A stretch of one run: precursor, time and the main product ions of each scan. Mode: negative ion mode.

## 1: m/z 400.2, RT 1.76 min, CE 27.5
356.1 100
194.1 70
382.1 5
357.1 5
368.0 4
381.1 3
355.0 3
383.1 2

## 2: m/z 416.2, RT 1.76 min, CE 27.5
124.9 100
373.1 34
374.1 32
230.1 31
290.0 30
399.2 12
176.1 10
223.0 7
158.0 6
291.0 6
126.1 6
217.9 4
372.4 4
375.2 4

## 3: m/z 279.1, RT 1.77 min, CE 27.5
159.9 100
261.1 8
144.0 5
235.2 5

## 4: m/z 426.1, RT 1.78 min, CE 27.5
135.0 100
290.1 58
230.0 19
384.1 15
157.9 14
218.0 13
136.0 6
176.0 5
291.1 5
347.2 4
408.0 3
165.0 3
283.2 3
128.9 2

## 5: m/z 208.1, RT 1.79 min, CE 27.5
109.0 100
166.0 24
208.0 16
110.0 7
163.1 3
189.1 3
164.1 2
164.9 2

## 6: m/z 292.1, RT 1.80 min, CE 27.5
202.0 100
244.0 41
130.0 13
232.1 11
274.1 10
160.9 8
172.1 5
101.0 4
214.1 3

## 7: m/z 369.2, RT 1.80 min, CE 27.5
352.0 100
199.0 38
202.1 35
243.0 32
261.0 23
249.1 12
279.0 11
180.9 10
271.1 9
169.1 9
296.1 6
211.1 6
309.1 3
158.1 2

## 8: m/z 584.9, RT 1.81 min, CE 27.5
292.0 100
202.1 15
244.1 5

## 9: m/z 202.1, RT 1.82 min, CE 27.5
129.9 100

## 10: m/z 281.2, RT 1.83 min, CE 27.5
134.9 100
191.0 7
249.1 6
136.0 6
263.1 5
201.0 3
231.1 3

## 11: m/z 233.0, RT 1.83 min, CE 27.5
152.9 100
154.0 3
80.9 3

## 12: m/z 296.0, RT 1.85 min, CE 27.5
150.0 100
164.0 18
206.0 12
133.0 10
264.0 7
151.1 6
278.1 4
191.0 4
149.1 2
207.0 2

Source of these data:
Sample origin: Rattus norvegicus
Acquired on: Thermo Q Exactive Orbitrap
Sample: material: brain tissue; method: negative mode, reversed phase C18-PFP; chromatography: Reversed phase; ACE Excel 2 C18-PFP (100 x 2.1mm, 2um)
Data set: Cocaine administration and withdrawal
Accession: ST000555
